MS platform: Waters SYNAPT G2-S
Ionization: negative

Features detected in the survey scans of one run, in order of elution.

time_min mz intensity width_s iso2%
11.43 873.701 4.5e2 13 -
11.43 647.447 4.4e2 12 -
11.43 425.362 3.8e2 8 -
11.43 607.458 3.6e2 23 -
11.43 525.165 2.9e2 5 -
11.43 449.294 2.7e2 22 -
11.43 527.318 2.3e2 9 -
11.43 339.760 2.1e2 29 -
11.43 396.251 2.0e2 13 -
11.43 227.129 2.0e2 12 -
11.43 228.943 1.8e2 5 -
11.43 89.024 1.7e2 15 -
11.45 192.911 4.4e2 8 -
11.45 232.924 3.8e2 30 -
11.45 505.349 2.8e2 12 -
11.45 138.019 2.1e2 9 -
11.45 181.002 2.0e2 29 -
11.45 174.951 1.9e2 8 -
11.46 353.203 4.1e2 6 -
11.46 444.203 3.3e2 9 -
11.46 541.335 2.2e2 8 -
11.48 353.200 6.9e2 34 -
11.48 919.704 6.0e2 12 -
11.48 369.300 4.4e2 6 -
11.48 154.947 4.3e2 41 -
11.48 647.454 2.5e2 9 -
11.48 313.237 2.4e2 17 -
11.48 519.374 2.2e2 15 -
11.48 873.689 2.2e2 8 -
11.48 339.290 1.9e2 10 -
11.48 157.012 1.8e2 4 -
11.50 257.846 8.1e2 34 -
11.50 571.348 6.3e2 9 -
11.50 295.157 4.4e2 22 -
11.50 909.675 2.6e2 13 -
11.50 101.924 2.4e2 15 -
11.50 315.181 1.8e2 21 -
11.51 483.195 8.3e2 8 -
11.51 539.356 3.7e2 6 -
11.51 874.702 3.2e2 19 -
11.51 377.272 3.0e2 18 -
11.51 423.224 2.8e2 10 -
11.51 353.342 2.7e2 12 -
11.51 425.258 2.7e2 5 -
11.51 499.326 1.8e2 11 -
11.51 349.204 1.7e2 6 -
11.53 238.913 8.8e2 15 -
11.53 100.926 7.6e2 10 -
11.53 483.192 7.2e2 7 -
11.53 439.274 5.3e2 20 -
11.53 911.672 3.9e2 12 -
11.53 920.712 3.3e2 19 -
11.53 391.285 3.1e2 6 -
11.53 391.245 3.0e2 8 -
11.53 551.182 2.5e2 11 -
11.53 475.198 2.1e2 5 -
11.53 805.617 2.0e2 9 -
11.53 759.614 1.9e2 13 -
11.53 335.192 1.6e2 8 -
11.56 421.295 5.0e2 7 -
11.56 555.352 2.4e2 20 -
11.58 585.362 8.7e2 9 -
11.58 367.263 7.7e2 6 -
11.58 619.419 4.1e2 18 -
11.58 325.310 3.7e2 8 -
11.58 201.113 2.4e2 16 -
11.58 296.793 2.4e2 10 -
11.58 174.887 2.4e2 27 -
11.58 397.328 2.3e2 5 -
11.58 351.180 1.7e2 8 -
11.59 501.318 5.9e2 5 -
11.59 285.244 4.7e2 6 -
11.59 415.321 4.0e2 6 -
11.59 277.146 3.4e2 13 -
11.59 215.129 3.1e2 28 -
11.59 235.066 2.7e2 15 -
11.59 138.020 2.2e2 22 -
11.59 237.039 2.1e2 14 -
11.61 443.300 8.2e2 5 -
11.61 455.189 4.7e2 5 -
11.61 465.320 4.1e2 5 -
11.61 435.308 4.1e2 7 -
11.61 280.168 4.0e2 25 -
11.61 196.907 4.0e2 14 -
11.61 225.113 1.9e2 19 -
11.61 627.408 1.7e2 16 -
11.63 341.142 8.3e2 6 -
11.63 327.219 4.4e2 7 -
11.63 593.330 3.6e2 5 -
11.63 396.246 2.0e2 11 -
11.63 405.305 1.8e2 7 -
11.63 455.300 1.8e2 5 -
11.63 353.215 1.7e2 15 -
11.65 874.705 3.5e2 10 -
11.65 316.945 1.8e2 6 -
11.65 223.026 1.8e2 16 -
11.66 284.268 2.8e2 10 -
11.66 269.250 2.8e2 13 -
11.66 921.705 2.3e2 33 -
11.66 541.374 1.9e2 11 -
11.68 525.302 3.2e2 8 -
11.68 149.995 3.0e2 5 -
11.68 439.377 2.4e2 13 -
11.68 527.327 1.9e2 14 -
11.68 491.340 1.8e2 11 -
11.70 607.344 5.6e2 7 -
11.70 351.250 5.2e2 6 -
11.70 367.245 4.3e2 7 -
11.70 571.383 3.4e2 6 -
11.70 166.062 3.4e2 18 -
11.70 284.874 3.2e2 19 -
11.70 325.274 2.5e2 11 -
11.70 352.863 2.4e2 9 -
11.70 172.958 2.3e2 12 -
11.70 282.029 2.1e2 29 -
11.71 208.072 4.4e2 9 -
11.71 128.036 2.8e2 8 -
11.71 873.705 2.8e2 13 -
11.71 280.164 2.2e2 8 -
11.71 273.883 2.0e2 31 -
11.71 912.679 1.9e2 10 -
11.71 367.216 1.9e2 15 -
11.71 177.894 1.9e2 28 -
11.71 585.392 1.7e2 10 -
11.71 469.284 1.7e2 10 -
11.71 436.783 1.7e2 11 -
11.74 411.347 5.7e2 8 -
11.74 239.067 2.4e2 13 -
11.74 284.841 1.7e2 12 -
11.74 447.311 1.7e2 18 -
11.74 405.065 1.6e2 16 -
11.76 332.841 2.3e2 8 -
11.76 167.034 2.2e2 6 -
11.76 309.004 1.9e2 14 -
11.76 98.939 1.8e2 24 -
11.76 400.735 1.8e2 16 -
11.78 242.176 8.7e2 10 -
11.78 555.388 7.6e2 9 -
11.78 206.898 4.9e2 19 -
11.78 599.377 3.5e2 24 -
11.78 597.401 2.8e2 8 -
11.78 341.162 2.7e2 5 -
11.78 311.205 2.6e2 7 -
11.78 157.012 2.5e2 14 -
11.78 197.856 2.4e2 31 -
11.78 478.850 1.7e2 10 -
11.78 405.299 1.6e2 6 -
11.79 529.374 5.2e2 4 -
11.79 201.906 2.8e2 37 -
11.79 258.845 2.7e2 19 -
11.79 316.948 2.7e2 15 -
11.79 291.161 2.1e2 13 -
11.81 342.872 3.8e2 28 -
11.81 332.846 2.8e2 15 -
11.81 233.155 2.5e2 12 -
11.81 296.794 1.9e2 11 -
11.81 327.252 1.8e2 6 -
11.81 134.007 1.8e2 5 -
11.83 338.760 6.1e2 8 -
11.83 248.960 5.4e2 8 -
11.83 216.888 2.3e2 18 -
11.83 497.347 2.3e2 12 -
11.83 467.409 2.2e2 16 -
11.83 621.356 2.0e2 7 -
11.85 135.895 4.6e2 10 -
11.85 139.929 3.7e2 27 -
11.85 267.149 3.6e2 15 -
11.86 196.025 4.9e2 23 -
11.86 511.287 2.5e2 5 -
11.86 306.823 2.2e2 15 -
11.86 295.188 2.0e2 15 -
11.86 114.949 2.0e2 14 -
11.86 137.892 1.8e2 16 -
11.86 273.880 1.6e2 5 -
11.88 367.287 7.0e2 10 -
11.94 313.237 7.0e2 7 -
11.94 395.150 6.4e2 7 -
11.94 237.035 4.1e2 28 -
11.94 208.014 2.6e2 10 -
11.94 337.030 2.4e2 25 -
11.96 313.191 9.6e2 4 -
11.96 100.926 8.2e2 35 -
11.96 340.207 7.4e2 13 -
11.96 873.699 7.3e2 5 25
11.96 422.229 5.9e2 8 -
11.96 381.231 5.8e2 14 -
11.96 192.911 5.3e2 10 -
11.96 613.394 4.8e2 9 -
11.96 171.102 4.6e2 6 -
11.96 279.233 4.6e2 6 -
11.96 293.213 4.4e2 10 -
11.96 277.148 4.3e2 8 -
11.96 353.342 4.1e2 6 -
11.96 665.497 3.9e2 7 -
11.96 909.676 3.9e2 13 -
11.96 251.052 3.6e2 15 -
11.96 595.382 3.6e2 8 -
11.96 627.417 3.1e2 15 -
11.96 760.620 3.0e2 4 -
11.96 236.919 2.3e2 8 -
11.96 162.934 2.0e2 20 -
11.96 409.261 1.8e2 9 -
11.96 367.246 1.6e2 6 -
11.98 196.904 9.2e2 11 -
11.98 235.101 8.2e2 4 -
11.98 555.386 8.1e2 5 -
11.98 367.284 7.4e2 14 -
11.98 459.194 7.1e2 4 -
11.98 295.228 6.6e2 9 -
11.98 295.158 6.5e2 10 -
11.98 395.245 6.3e2 9 -
11.98 316.889 6.1e2 6 -
11.98 353.199 5.5e2 8 -
11.98 237.916 5.4e2 7 -
11.98 267.143 5.2e2 7 -
11.98 309.207 5.2e2 10 -
11.98 143.924 4.9e2 7 -
11.98 166.062 4.8e2 8 -
11.98 335.225 4.8e2 10 -
11.98 475.200 4.7e2 5 -
11.98 271.228 4.3e2 6 -
11.98 627.408 4.1e2 8 -
11.98 223.027 4.0e2 6 -
11.98 158.941 3.6e2 6 -
11.98 471.333 3.6e2 4 -
11.98 911.678 3.0e2 7 -
11.98 377.271 2.9e2 9 -
11.98 457.318 2.9e2 17 -
11.98 215.129 2.9e2 7 -
11.98 186.113 2.7e2 9 -
11.98 439.271 2.7e2 6 -
11.98 379.212 2.6e2 7 -
11.98 280.167 2.4e2 16 -
11.98 343.212 2.3e2 7 -
11.98 191.919 2.1e2 12 -
11.98 315.181 2.0e2 18 -
11.98 338.209 1.9e2 12 -
11.98 335.184 1.9e2 6 -
11.98 988.789 1.8e2 6 -
11.98 252.136 1.7e2 10 -
11.98 117.146 1.7e2 7 -
11.98 201.850 1.6e2 19 -
11.99 161.936 6.8e2 11 -
11.99 311.165 3.5e2 17 -
11.99 295.170 1.9e2 10 -
11.99 279.125 1.6e2 12 -
12.01 178.051 3.8e2 28 -
12.01 339.184 2.9e2 12 -
12.01 910.674 2.8e2 8 -
12.01 178.903 2.2e2 17 -
12.01 337.163 2.0e2 8 -
12.01 310.176 1.7e2 43 -
12.03 653.472 8.8e2 4 -
12.03 366.226 6.8e2 4 -
12.03 581.402 6.2e2 4 -
12.03 242.176 5.9e2 8 -
12.03 311.222 5.8e2 10 -
12.03 239.914 4.0e2 11 -
12.03 411.345 4.0e2 6 -
12.03 367.216 3.7e2 6 -
12.03 600.290 3.6e2 6 -
12.03 339.214 2.8e2 8 -
12.03 235.064 2.8e2 39 -
12.03 557.318 2.7e2 10 -
12.03 759.616 2.6e2 9 -
12.03 987.786 2.5e2 8 -
12.03 584.340 2.2e2 4 -
12.03 179.038 1.7e2 13 -
12.05 567.388 7.3e2 4 -
12.05 485.209 5.0e2 5 -
12.05 309.203 3.9e2 19 -
12.05 411.350 3.2e2 12 -
12.05 253.216 3.1e2 5 -
12.05 466.154 1.9e2 5 -
12.05 117.183 1.9e2 15 -
12.05 408.282 1.6e2 8 -
12.06 97.933 3.7e2 30 -
12.06 197.990 3.1e2 5 -
12.08 338.761 5.8e2 9 -
12.08 197.857 1.8e2 6 -
12.13 315.177 2.8e2 6 -
12.13 200.850 2.7e2 33 -
12.13 239.068 2.1e2 16 -
12.14 327.252 2.9e2 4 -
12.14 339.760 1.6e2 9 -
12.16 332.846 2.0e2 9 -
12.18 309.004 1.8e2 8 -
12.19 272.883 6.8e2 10 -
12.19 351.220 5.1e2 6 -
12.19 166.062 4.9e2 6 -
12.19 196.025 4.8e2 9 -
12.19 208.073 4.6e2 4 -
12.19 173.082 4.5e2 25 -
12.19 587.437 3.1e2 7 -
12.19 181.003 2.5e2 9 -
12.19 167.975 2.4e2 8 -
12.19 273.883 2.3e2 19 -
12.19 295.184 1.9e2 15 -
12.19 188.101 1.9e2 7 -
12.19 221.085 1.9e2 9 -
12.19 425.362 1.6e2 8 -
12.19 365.234 1.6e2 15 -
12.21 257.846 5.3e2 32 -
12.21 137.967 2.2e2 11 -
12.23 267.144 3.3e2 25 -
12.23 315.181 2.5e2 7 -
12.23 277.066 2.1e2 17 -
12.26 201.860 4.4e2 9 -
12.26 297.281 2.4e2 6 -
12.26 218.855 2.3e2 12 -
12.26 233.155 1.6e2 19 -
12.29 565.445 6.0e2 13 -
12.29 172.958 2.1e2 16 -
12.29 216.887 1.6e2 8 -
12.29 368.796 1.6e2 13 -
12.31 196.910 1.7e2 11 -
12.33 591.460 4.6e2 11 -
12.33 166.981 2.1e2 11 -
12.33 379.752 1.7e2 32 -
12.34 337.236 7.1e2 4 -
12.34 369.172 3.1e2 11 -
12.34 196.869 1.7e2 9 -
12.36 112.986 5.4e2 39 -
12.36 178.052 2.8e2 8 -
12.36 232.925 2.2e2 35 -
12.36 167.033 2.2e2 9 -
12.36 339.761 1.8e2 20 -
12.38 220.845 2.0e2 14 -
12.38 198.867 1.9e2 4 -
12.38 481.426 1.9e2 19 -
12.38 238.012 1.8e2 4 -
12.39 363.251 3.0e2 4 -
12.39 195.065 2.3e2 6 -
12.39 491.340 2.2e2 18 -
12.39 174.952 2.1e2 16 -
12.41 669.455 5.0e2 4 -
12.41 272.885 4.4e2 3 -
12.41 118.933 3.1e2 13 -
12.41 381.373 2.7e2 6 -
12.41 228.943 1.7e2 25 -
12.43 306.821 3.6e2 12 -
12.45 873.703 2.5e2 21 -
12.45 687.503 2.2e2 8 -
12.45 921.709 2.2e2 6 -
12.45 225.113 1.9e2 16 -
12.45 146.966 1.8e2 7 -
12.47 667.511 2.1e2 27 -
12.47 264.855 2.0e2 28 -
12.49 713.508 2.5e2 7 -
12.49 355.155 1.7e2 16 -
12.49 232.922 1.6e2 18 -
12.51 368.795 1.9e2 14 -
12.51 713.520 1.9e2 16 -
12.51 327.214 1.6e2 12 -
12.53 329.234 2.0e2 9 -
12.54 101.934 5.5e2 20 -
12.54 195.064 3.6e2 13 -
12.54 342.872 3.6e2 17 -
12.54 125.097 2.7e2 8 -
12.54 238.931 2.5e2 5 -
12.54 384.935 1.7e2 9 -
12.56 378.753 3.2e2 26 -
12.56 144.046 1.9e2 13 -
12.56 322.213 1.6e2 28 -
12.58 284.875 2.0e2 9 -
12.58 121.030 1.8e2 8 -
12.58 236.842 1.7e2 19 -
12.58 138.910 1.6e2 11 -
12.59 238.835 8.5e2 39 -
12.59 316.947 2.8e2 32 -
12.61 332.842 4.1e2 6 -
12.61 197.857 2.3e2 8 -
12.61 184.864 1.8e2 19 -
12.61 453.283 1.7e2 13 -
12.61 253.217 1.6e2 14 -
12.63 274.885 7.4e2 38 -
12.63 284.839 3.1e2 13 -
12.63 425.363 2.2e2 10 -
12.63 174.951 2.2e2 14 -
12.66 206.897 5.2e2 22 -
12.66 180.973 2.8e2 17 -
12.66 102.957 2.2e2 18 -
12.66 233.154 1.7e2 12 -
12.66 235.063 1.7e2 19 -
12.66 307.822 1.7e2 15 -
12.67 308.196 3.8e2 6 -
12.67 223.841 3.7e2 44 -
12.67 242.177 2.8e2 20 -
12.67 188.101 1.7e2 20 -
12.67 117.154 1.6e2 12 -
12.69 101.934 6.9e2 50 -
12.69 263.132 4.6e2 17 -
12.69 154.947 4.0e2 17 -
12.69 181.002 3.5e2 7 -
12.69 583.415 3.1e2 5 -
12.69 208.073 2.8e2 22 -
12.69 256.235 1.6e2 11 -
12.69 124.052 1.6e2 13 -
12.71 209.079 8.1e2 77 -
12.71 161.935 5.4e2 6 -
